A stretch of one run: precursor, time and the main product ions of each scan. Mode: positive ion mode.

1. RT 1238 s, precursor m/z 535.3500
<peaks>
295.2401: 67
313.1224: 70
413.3480: 46
415.1951: 93
422.3402: 59
423.4081: 41
448.3502: 54
474.4030: 44
475.3023: 999
476.3356: 107
477.3893: 67
479.2806: 58
493.2512: 49
507.2123: 49
517.3885: 300
518.3787: 62
</peaks>

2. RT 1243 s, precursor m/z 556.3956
<peaks>
131.0591: 57
184.0912: 400
314.2919: 77
355.3941: 42
371.2843: 185
373.3984: 279
405.3281: 80
454.6936: 68
464.5634: 98
493.2416: 61
495.2831: 52
496.4210: 54
497.4266: 550
498.3809: 999
500.3360: 56
520.3038: 64
521.3005: 96
524.6232: 77
537.4983: 117
538.4665: 514
539.4754: 962
547.2161: 40
</peaks>

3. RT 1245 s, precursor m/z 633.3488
<peaks>
100.0755: 55
123.1165: 243
136.0520: 218
159.0647: 41
176.0912: 40
202.1069: 40
216.1223: 999
218.1299: 52
383.2527: 129
419.2295: 628
570.3495: 81
597.3724: 78
633.3496: 703
</peaks>

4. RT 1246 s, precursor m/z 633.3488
<peaks>
216.0999: 218
383.3301: 75
419.2758: 477
567.3355: 60
597.4732: 999
</peaks>

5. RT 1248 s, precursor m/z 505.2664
<peaks>
136.0486: 999
218.1173: 221
363.3977: 41
364.4386: 305
411.2611: 197
445.3570: 340
446.3618: 114
449.3519: 56
458.3083: 198
487.4433: 138
</peaks>

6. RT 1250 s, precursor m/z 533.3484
<peaks>
139.8142: 77
140.1427: 71
144.9399: 74
149.0593: 71
193.0999: 185
193.1195: 61
227.2385: 67
255.2308: 999
361.7660: 73
365.1147: 276
379.3100: 93
392.2852: 201
421.1758: 894
421.3125: 247
454.3598: 69
477.2399: 164
503.3838: 78
</peaks>

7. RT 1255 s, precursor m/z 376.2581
<peaks>
123.1000: 65
177.1888: 55
209.1769: 55
234.9506: 88
248.2066: 40
250.2715: 42
263.3270: 55
274.2424: 40
275.1127: 42
291.2950: 45
293.2720: 322
302.1544: 181
319.2381: 111
320.2962: 118
335.3679: 49
341.2237: 54
348.3691: 369
357.4420: 109
358.3034: 999
359.2410: 176
</peaks>

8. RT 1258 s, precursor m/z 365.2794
<peaks>
123.1350: 88
151.1556: 65
165.1458: 47
243.2392: 70
307.1110: 248
309.2395: 113
319.3024: 72
323.3793: 48
329.3255: 132
347.3308: 999
348.1509: 58
</peaks>

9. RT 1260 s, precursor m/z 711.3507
<peaks>
140.1428: 43
168.1376: 86
202.1077: 53
255.2305: 127
259.1693: 42
369.1806: 142
597.2332: 228
653.2978: 999
711.3434: 207
</peaks>

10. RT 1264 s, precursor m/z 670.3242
<peaks>
558.6105: 86
610.5925: 43
612.6755: 52
614.4187: 103
623.9503: 45
635.4670: 54
638.5710: 54
652.3883: 236
653.3589: 999
654.2674: 43
</peaks>

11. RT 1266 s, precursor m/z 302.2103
<peaks>
204.2537: 52
218.0690: 56
275.2153: 107
283.1990: 105
284.3051: 999
</peaks>

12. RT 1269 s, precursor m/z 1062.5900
<peaks>
307.1606: 45
493.3684: 60
565.4602: 46
588.3229: 49
592.4515: 110
593.5839: 177
762.9033: 56
777.5599: 201
834.4841: 102
875.7288: 47
877.5966: 82
944.5432: 70
969.7269: 61
977.8237: 79
988.7744: 40
990.5428: 77
1000.0504: 95
1004.8433: 47
1026.6654: 46
1033.7970: 55
1045.0435: 274
1045.7269: 999
</peaks>

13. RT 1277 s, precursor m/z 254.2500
<peaks>
109.1396: 42
114.1514: 50
123.0892: 43
139.0640: 61
163.2073: 63
184.1516: 93
196.1769: 85
197.2203: 105
198.1877: 82
212.2349: 48
219.1897: 600
235.1928: 59
236.2517: 342
237.2645: 999
238.0564: 40
</peaks>

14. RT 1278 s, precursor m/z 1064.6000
<peaks>
284.2546: 201
494.5148: 253
544.5789: 385
581.8676: 330
589.3278: 235
634.4938: 218
644.5600: 542
705.4827: 221
709.5210: 187
750.5782: 286
752.5211: 211
850.7849: 212
890.8024: 207
916.5304: 188
969.0049: 237
979.5953: 542
1001.5757: 191
1004.8145: 331
1016.2830: 291
1028.6512: 251
1046.5671: 290
1047.7065: 999
</peaks>

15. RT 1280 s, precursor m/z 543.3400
<peaks>
283.3188: 999
284.3203: 197
369.3033: 64
429.3435: 77
430.5254: 153
431.4083: 136
437.2288: 68
453.5406: 60
457.9743: 76
467.4297: 150
469.5028: 154
483.3830: 164
485.5728: 311
487.3774: 245
490.7636: 67
508.5239: 71
511.4858: 60
513.4973: 107
524.7396: 263
525.6474: 867
526.5776: 246
532.1750: 93
</peaks>

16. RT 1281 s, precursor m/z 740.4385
<peaks>
255.2361: 124
324.0838: 41
371.1035: 999
371.7616: 41
453.3496: 68
653.4286: 70
693.6011: 88
723.6614: 122
</peaks>

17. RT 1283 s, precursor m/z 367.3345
<peaks>
123.0871: 54
149.0550: 202
189.1915: 116
203.1094: 92
215.1942: 51
217.1523: 66
229.1903: 53
243.2543: 65
245.2822: 228
255.3127: 87
257.3107: 98
285.3045: 89
293.1428: 53
297.2531: 66
307.3412: 71
309.3627: 71
311.2466: 228
321.3090: 78
331.3404: 80
335.3765: 58
349.3510: 999
350.4126: 101
</peaks>

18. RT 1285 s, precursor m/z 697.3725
<peaks>
140.1427: 43
255.2301: 91
369.1814: 347
433.1514: 87
577.5170: 46
583.2573: 140
611.3242: 511
621.3133: 49
637.5048: 45
639.3187: 999
697.3671: 274
</peaks>

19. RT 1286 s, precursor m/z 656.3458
<peaks>
127.0750: 52
133.0859: 93
169.1220: 56
199.1321: 999
215.1271: 320
370.1834: 44
600.2458: 136
</peaks>

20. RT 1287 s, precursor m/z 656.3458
<peaks>
199.1164: 243
215.2201: 86
375.2954: 62
463.2948: 267
479.2977: 111
544.4896: 66
572.4843: 41
581.4426: 43
597.6261: 50
598.5328: 63
599.4183: 114
600.3688: 186
605.4348: 159
611.5646: 40
621.5341: 55
637.6448: 41
638.6177: 192
639.4370: 999
640.1256: 49
</peaks>

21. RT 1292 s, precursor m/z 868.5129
<peaks>
202.1552: 72
216.0660: 372
298.1884: 280
324.1669: 124
371.2222: 999
416.2698: 54
453.3363: 621
499.3688: 529
571.4167: 169
581.4711: 340
654.5082: 811
693.4868: 56
699.5256: 95
736.5192: 213
821.6561: 313
</peaks>

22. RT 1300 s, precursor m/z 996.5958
<peaks>
216.1054: 138
298.1669: 266
499.3356: 193
581.5771: 999
699.3251: 83
782.4938: 989
821.6763: 48
864.7229: 341
</peaks>

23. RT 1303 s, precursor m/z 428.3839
<peaks>
91.0539: 720
95.0857: 354
98.9823: 441
105.0331: 878
117.0686: 887
122.9156: 426
123.1161: 999
149.0585: 769
168.9766: 448
178.0272: 432
192.1322: 411
207.1115: 380
214.1783: 568
240.2637: 468
266.1219: 390
287.0767: 390
370.8033: 461
372.1801: 456
</peaks>

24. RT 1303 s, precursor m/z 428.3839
<peaks>
214.1639: 78
249.0709: 81
270.1696: 192
284.9953: 217
295.3542: 83
299.3659: 100
308.2301: 97
316.2913: 98
318.9453: 223
341.3652: 103
356.3118: 79
365.4214: 169
368.2379: 167
370.2806: 112
372.1324: 246
382.4444: 83
383.4692: 149
393.4111: 124
396.3782: 86
410.3647: 999
411.2744: 933
413.3707: 83
</peaks>

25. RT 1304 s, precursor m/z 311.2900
<peaks>
94.9591: 74
111.0927: 109
121.0869: 43
123.0551: 102
127.1263: 83
137.1742: 79
151.0031: 292
167.0810: 54
177.1571: 90
195.2328: 41
207.1389: 62
209.0075: 54
213.2592: 80
219.1852: 60
227.2356: 63
255.1855: 77
293.3120: 999
294.2357: 60
</peaks>

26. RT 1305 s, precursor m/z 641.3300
<peaks>
144.1014: 49
181.0252: 35
216.1220: 36
369.1810: 148
370.1848: 249
371.1872: 240
427.2802: 38
434.1562: 66
435.1578: 61
584.2602: 63
585.2623: 249
612.3268: 40
613.3306: 823
623.3152: 49
641.3257: 999
</peaks>

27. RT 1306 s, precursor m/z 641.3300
<peaks>
370.2505: 57
371.3130: 46
584.3920: 60
585.3965: 149
612.5018: 141
613.4551: 999
614.2036: 54
623.4871: 56
</peaks>

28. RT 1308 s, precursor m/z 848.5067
<peaks>
210.1538: 999
635.4269: 42
639.4192: 479
830.7388: 75
831.7156: 125
</peaks>

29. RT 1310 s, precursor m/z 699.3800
<peaks>
601.7205: 60
611.6394: 45
639.5538: 146
640.5484: 999
641.5187: 919
681.6885: 116
</peaks>

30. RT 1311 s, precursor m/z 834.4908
<peaks>
196.1545: 631
309.2590: 49
355.1126: 57
639.4417: 999
640.4373: 534
720.7083: 53
721.8385: 84
722.7955: 55
747.6630: 142
816.6948: 103
817.5371: 124
</peaks>

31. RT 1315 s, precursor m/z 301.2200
<peaks>
135.0800: 116
149.0592: 49
153.1270: 65
188.0823: 43
189.0903: 47
201.1267: 59
203.1060: 50
216.1137: 132
217.1215: 999
227.1426: 44
245.1530: 54
283.2049: 66
</peaks>

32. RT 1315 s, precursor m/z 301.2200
<peaks>
123.1260: 42
135.0829: 150
137.1747: 56
140.1586: 55
149.1264: 102
153.1587: 198
175.1754: 57
189.1704: 91
201.1425: 134
203.1711: 98
215.2261: 45
217.1902: 999
227.2776: 73
231.2200: 60
243.2947: 70
245.2430: 173
255.2485: 43
259.2728: 90
273.3180: 48
283.2573: 376
</peaks>

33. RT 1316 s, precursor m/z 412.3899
<peaks>
241.2235: 45
269.1829: 71
284.3455: 58
285.3321: 43
286.3171: 55
290.2951: 50
299.3221: 43
309.3463: 53
314.3020: 68
324.3825: 44
335.2750: 55
348.3426: 53
352.3703: 133
354.4112: 63
356.3067: 109
366.4108: 100
370.2361: 72
376.3382: 70
377.4005: 76
393.4254: 125
394.4131: 764
395.3342: 999
</peaks>

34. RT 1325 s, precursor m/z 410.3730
<peaks>
149.1392: 42
281.2454: 40
282.3547: 130
335.3687: 46
336.3738: 54
349.3587: 52
350.3405: 108
352.4021: 873
353.2975: 85
354.3220: 71
365.3811: 74
375.4205: 64
378.4042: 55
391.4341: 305
392.4000: 999
393.3947: 335
</peaks>

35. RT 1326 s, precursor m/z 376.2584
<peaks>
205.2550: 49
247.2442: 291
272.9786: 68
274.0237: 54
287.3584: 66
292.2996: 49
293.2166: 537
300.2918: 55
302.2752: 225
303.3391: 76
316.2538: 122
317.3008: 59
318.3488: 81
319.3322: 102
320.2740: 184
330.3493: 97
340.8189: 111
344.3205: 84
348.3675: 84
357.4195: 168
358.3413: 999
359.2742: 335
</peaks>

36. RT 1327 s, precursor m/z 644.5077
<peaks>
307.3659: 68
334.3576: 75
395.2620: 82
432.4418: 93
446.4665: 389
458.3626: 58
462.4579: 59
488.4023: 170
490.4439: 328
507.4853: 118
514.6222: 60
531.4819: 102
532.4600: 999
558.4954: 105
571.5062: 127
572.5427: 137
585.6733: 108
600.6270: 841
614.6011: 66
626.6364: 135
627.5382: 87
629.6602: 126
</peaks>

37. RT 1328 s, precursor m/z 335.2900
<peaks>
95.0615: 48
109.1174: 78
122.9976: 76
137.1367: 67
151.0063: 45
165.1478: 76
179.1061: 90
193.1429: 47
195.0679: 44
207.2397: 43
209.1798: 58
221.2503: 50
223.2543: 46
235.1165: 51
237.2186: 43
251.2917: 83
265.2111: 69
279.0978: 106
289.2858: 58
299.2479: 140
317.2703: 999
318.1488: 56
</peaks>

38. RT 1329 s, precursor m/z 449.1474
<peaks>
255.1685: 42
327.2291: 48
371.2556: 62
389.3939: 41
391.4284: 100
393.0735: 999
403.3913: 84
413.3663: 69
417.2668: 45
430.2997: 122
431.3978: 920
432.3281: 49
</peaks>

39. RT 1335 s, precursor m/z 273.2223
<peaks>
135.1064: 41
147.0371: 56
149.0535: 41
159.0787: 94
173.1834: 181
185.1006: 95
189.1596: 58
191.1994: 73
199.1393: 133
213.1838: 160
215.2260: 86
217.2208: 105
229.1136: 174
231.2783: 94
245.1899: 184
255.1261: 999
255.7989: 116
</peaks>

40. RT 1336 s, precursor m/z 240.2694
<peaks>
142.0688: 58
156.0692: 45
164.8581: 126
166.9711: 51
180.1263: 108
181.0256: 255
182.0685: 156
182.9934: 120
197.2266: 94
198.1932: 138
222.2412: 999
</peaks>

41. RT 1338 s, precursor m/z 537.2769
<peaks>
167.0938: 59
193.0763: 227
223.1511: 41
281.1501: 41
295.2685: 437
297.2255: 164
309.1372: 50
313.2137: 149
321.2446: 129
399.2953: 999
417.2552: 134
504.2012: 54
519.4361: 171
520.2841: 146
</peaks>

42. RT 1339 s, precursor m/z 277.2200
<peaks>
111.1308: 122
123.1288: 50
135.0423: 111
136.9861: 86
149.0731: 61
151.0613: 82
165.0518: 182
175.1188: 51
189.1050: 47
191.1537: 55
193.1880: 108
203.1922: 999
235.2068: 45
259.1763: 542
</peaks>

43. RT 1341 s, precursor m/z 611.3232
<peaks>
117.0097: 52
121.1009: 55
177.1633: 192
181.0255: 503
187.0876: 62
243.1501: 309
283.1088: 48
285.0089: 49
313.1192: 117
331.1297: 161
356.0696: 47
369.1816: 999
377.0902: 70
387.1919: 50
433.1527: 99
499.2007: 60
555.2659: 168
611.3251: 535
</peaks>

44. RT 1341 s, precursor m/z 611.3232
<peaks>
331.2111: 85
355.0984: 165
356.1061: 243
369.2136: 999
387.2037: 94
433.2616: 378
555.2726: 764
593.4898: 98
</peaks>

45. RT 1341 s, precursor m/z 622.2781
<peaks>
433.1166: 53
434.1200: 55
509.1469: 35
509.3980: 67
510.1505: 101
565.2092: 132
566.2137: 809
622.2753: 999
</peaks>

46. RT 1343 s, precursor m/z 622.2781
<peaks>
448.1842: 96
508.4601: 58
509.4411: 175
510.5027: 61
564.5125: 67
565.3975: 226
566.3054: 999
607.3234: 85
</peaks>

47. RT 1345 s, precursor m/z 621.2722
<peaks>
396.3597: 115
508.4931: 382
509.4657: 141
565.3280: 999
</peaks>

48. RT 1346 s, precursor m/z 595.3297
<peaks>
177.0651: 138
313.2987: 243
357.3575: 217
371.3196: 329
463.4413: 135
481.3182: 234
482.4342: 180
507.6145: 202
510.4911: 277
511.4070: 218
519.3911: 126
521.5481: 175
535.4614: 596
536.5084: 153
537.4780: 202
539.4149: 424
551.4612: 170
559.3599: 128
563.5962: 133
576.6191: 356
577.4847: 999
578.3799: 210
</peaks>

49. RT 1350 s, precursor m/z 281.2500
<peaks>
109.0192: 75
111.1293: 64
124.9930: 52
140.9048: 60
149.1967: 42
151.1050: 178
155.1311: 93
161.0566: 48
165.1586: 213
169.2170: 145
176.9860: 48
181.2177: 43
183.2045: 179
193.1174: 42
207.0218: 324
211.2517: 170
224.1955: 45
225.1963: 123
235.2813: 999
245.2433: 279
246.2733: 209
264.3050: 537
</peaks>

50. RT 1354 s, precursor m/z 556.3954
<peaks>
104.1068: 999
184.0728: 185
556.3961: 519
</peaks>

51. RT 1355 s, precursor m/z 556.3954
<peaks>
184.0274: 101
215.1495: 79
313.2519: 82
356.4074: 167
371.2895: 247
427.0924: 114
444.2994: 419
471.3164: 97
479.3512: 78
495.1769: 108
496.3255: 167
497.3442: 240
498.4226: 254
499.5889: 185
500.5217: 149
510.5206: 79
513.4614: 475
521.5146: 120
524.3625: 165
537.4478: 151
538.3427: 670
539.3359: 999
</peaks>

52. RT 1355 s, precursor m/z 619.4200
<peaks>
99.0438: 66
122.0541: 95
123.1166: 43
133.0855: 229
166.1583: 71
171.1374: 120
177.1117: 66
216.1225: 113
227.2000: 130
309.2781: 999
367.2584: 71
507.3872: 62
581.3784: 417
583.3839: 95
</peaks>

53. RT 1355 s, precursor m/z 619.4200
<peaks>
227.1655: 48
309.2947: 761
507.5152: 143
581.4104: 999
583.5331: 251
601.6776: 46
610.9858: 683
</peaks>

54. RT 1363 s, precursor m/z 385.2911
<peaks>
203.2321: 53
217.1610: 128
229.1625: 40
255.0819: 90
259.2487: 84
265.1704: 42
273.2308: 41
283.2084: 47
299.2747: 53
301.2055: 116
327.2170: 100
329.0649: 242
329.7012: 40
338.1185: 42
339.2602: 57
343.3040: 65
349.3560: 97
353.3291: 50
357.3813: 72
367.3277: 999
368.2726: 167
</peaks>

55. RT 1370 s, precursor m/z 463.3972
<peaks>
140.1068: 20
197.1505: 64
309.2755: 148
351.2734: 389
391.3538: 19
463.3999: 999
</peaks>

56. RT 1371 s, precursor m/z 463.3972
<peaks>
309.2911: 244
351.3322: 999
391.4273: 44
405.4494: 47
419.3578: 40
445.4426: 115
</peaks>

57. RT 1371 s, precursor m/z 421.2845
<peaks>
155.0100: 41
164.1066: 54
200.1065: 59
201.1142: 41
202.1220: 155
220.1691: 386
258.1847: 701
266.2838: 611
267.2870: 236
404.2576: 90
421.2848: 999
</peaks>

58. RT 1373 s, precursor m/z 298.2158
<peaks>
95.1109: 51
214.1979: 42
220.2541: 75
252.2981: 40
253.2861: 96
265.2758: 122
280.2941: 999
281.2860: 397
</peaks>

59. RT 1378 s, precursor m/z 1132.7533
<peaks>
99.0435: 46
111.0440: 40
133.0853: 51
171.1375: 144
199.1683: 53
227.2001: 152
309.2779: 999
</peaks>

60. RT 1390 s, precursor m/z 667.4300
<peaks>
102.0912: 999
123.1165: 171
184.0724: 72
184.1688: 194
198.1474: 42
202.1070: 48
302.1958: 119
309.2802: 70
334.7278: 68
351.3183: 58
375.7665: 114
385.2684: 217
449.1509: 65
467.3051: 58
467.3456: 62
476.3152: 344
517.3549: 329
529.4066: 141
567.3661: 57
576.3660: 79
609.4319: 70
617.9068: 159
</peaks>

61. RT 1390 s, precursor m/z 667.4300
<peaks>
375.7105: 133
385.3342: 66
467.4622: 115
476.3934: 288
517.4195: 999
529.5250: 115
547.0993: 132
555.4746: 49
576.4459: 101
585.5546: 74
607.6095: 104
609.4474: 311
611.3859: 62
618.0775: 554
632.6343: 79
635.6049: 50
639.3396: 51
648.7028: 60
649.5480: 201
650.5192: 210
651.5158: 80
652.6791: 51
</peaks>

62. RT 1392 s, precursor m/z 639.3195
<peaks>
369.2155: 116
583.3314: 308
611.4052: 999
621.4007: 53
</peaks>

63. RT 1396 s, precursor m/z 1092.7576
<peaks>
309.3230: 668
353.3629: 106
441.4186: 78
1074.8578: 60
1075.8843: 999
</peaks>

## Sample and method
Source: Homo sapiens
Instrument: LTQ Orbitrap Velos
Sample: time: 48 h; method: lipidomics LC-MS/MS positive mode, HSS T3 column, LTQ Orbitrap Velos; material: primary human airway epithelial cells; treatment: mock infection
Project: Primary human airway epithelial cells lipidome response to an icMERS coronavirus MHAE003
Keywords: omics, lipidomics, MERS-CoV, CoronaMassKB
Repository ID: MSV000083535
